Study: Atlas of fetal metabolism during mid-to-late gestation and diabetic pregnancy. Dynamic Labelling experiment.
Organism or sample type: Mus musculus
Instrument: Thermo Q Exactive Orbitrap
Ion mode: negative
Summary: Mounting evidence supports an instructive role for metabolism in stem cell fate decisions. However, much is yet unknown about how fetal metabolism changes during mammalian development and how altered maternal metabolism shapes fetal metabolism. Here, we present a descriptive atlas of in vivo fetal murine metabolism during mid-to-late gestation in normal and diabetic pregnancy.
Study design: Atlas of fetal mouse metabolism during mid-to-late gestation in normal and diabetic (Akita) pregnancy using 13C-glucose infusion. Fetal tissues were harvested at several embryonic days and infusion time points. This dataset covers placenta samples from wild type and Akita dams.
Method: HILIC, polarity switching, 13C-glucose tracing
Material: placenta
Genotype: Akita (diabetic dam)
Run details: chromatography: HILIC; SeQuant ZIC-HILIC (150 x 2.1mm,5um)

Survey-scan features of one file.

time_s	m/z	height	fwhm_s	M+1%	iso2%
355	496.7092	1.5e5	13	-	-
355	512.6826	1.5e5	13	-	-
355	360.7955	1.3e5	16	-	-
355	342.8237	1.2e5	13	-	-
355	200.9404	1.2e5	22	-	-
355	416.7619	8.6e4	13	-	-
355	222.0192	8.3e4	25	-	-
355	398.7899	7.6e4	13	-	-
355	341.8187	7.3e4	13	-	-
355	514.6808	6.6e4	13	-	-
355	480.7351	6.2e4	13	-	-
355	122.9659	5.7e4	25	-	-
355	203.9069	5.0e4	22	-	-
355	270.8475	5.0e4	19	-	-
355	178.9324	4.9e4	19	-	-
355	218.9124	4.5e4	25	-	-
355	144.0650	4.5e4	19	-	-
355	125.9582	4.1e4	16	-	-
355	116.9619	3.5e4	35	-	-
355	269.8787	3.1e4	13	-	-
355	94.9914	3.0e4	134	-	-
355	303.9653	2.9e4	13	-	-
355	256.0483	2.9e4	16	-	-
355	134.9685	2.8e4	19	-	-
355	169.0854	1.8e4	135	-	-
358	211.0475	1.7e5	16	-	-
358	278.8504	1.4e5	19	-	-
358	357.7926	1.1e5	16	-	-
358	432.7357	1.0e5	13	-	-
358	436.7715	8.1e4	16	-	-
358	474.7274	7.9e4	16	-	-
358	194.9066	7.8e4	22	-	-
358	303.8247	7.6e4	22	-	-
358	210.8805	6.9e4	28	-	-
358	98.9470	5.9e4	25	-	-
358	140.9380	5.9e4	25	-	-
358	161.9557	5.4e4	28	-	-
358	236.8473	5.4e4	19	-	-
358	258.0275	5.0e4	19	-	-
358	118.9622	4.6e4	31	-	-
358	266.0094	4.0e4	28	-	-
358	202.0819	3.8e4	13	-	-
358	359.7908	3.4e4	13	-	-
358	378.7676	2.9e4	13	-	-
358	262.8764	2.5e4	16	-	-
358	159.0049	1.9e4	13	-	-
361	141.0653	1.9e5	19	-	-
361	193.0703	4.8e4	16	-	-
361	185.0109	4.6e4	16	-	-
361	199.9073	4.0e4	25	-	-
361	116.9536	3.7e4	28	-	-
361	179.9281	3.2e4	22	-	-
361	300.8580	2.3e4	13	-	-
361	227.1022	2.3e4	52	-	-
361	188.9015	2.0e4	13	-	-
361	96.9833	2.0e4	138	-	-
364	242.0325	2.0e5	9	-	-
364	432.8130	1.4e5	18	-	-
364	416.8392	1.0e5	18	-	-
364	250.0919	1.0e5	12	-	-
364	514.7580	9.5e4	15	-	-
364	330.0594	8.6e4	16	-	-
364	498.7847	8.1e4	15	-	-
364	209.0287	7.9e4	33	-	-
364	434.8109	5.8e4	15	-	-
364	112.9864	5.7e4	41	-	-
364	206.0291	5.2e4	16	-	-
364	219.8807	5.0e4	28	-	-
364	218.0768	4.6e4	9	-	-
364	414.8024	3.7e4	15	-	-
364	88.0025	2.9e4	16	-	-
367	97.0255	1.4e5	18	-	-
367	160.0598	1.3e5	15	-	-
367	438.8469	1.2e5	18	-	-
367	476.8025	1.1e5	18	-	-
367	178.9711	8.5e4	18	-	-
367	123.0047	8.3e4	18	-	-
367	144.9738	8.1e4	62	-	-
367	478.8780	8.1e4	12	-	-
367	362.8711	7.8e4	18	-	-
367	434.8883	7.6e4	12	-	-
367	328.0425	7.5e4	12	-	-
367	516.8336	7.4e4	12	-	-
367	113.0229	7.4e4	18	-	-
367	327.1578	6.9e4	18	-	-
367	418.9146	6.2e4	12	-	-
367	344.8991	5.9e4	15	-	-
367	500.8603	5.6e4	12	-	-
367	161.0551	5.4e4	12	-	-
367	174.9999	5.1e4	12	-	-
367	599.9511	5.0e4	12	-	-
367	262.9155	4.6e4	15	-	-
367	322.9175	4.5e4	15	-	-
367	332.8573	4.4e4	12	-	-
367	460.8289	3.4e4	12	-	-
367	296.8224	3.3e4	19	-	-
370	165.9896	2.0e5	15	-	-
370	203.1023	2.0e5	18	-	-
370	220.0812	1.9e5	12	-	-
370	362.9485	1.9e5	15	-	-
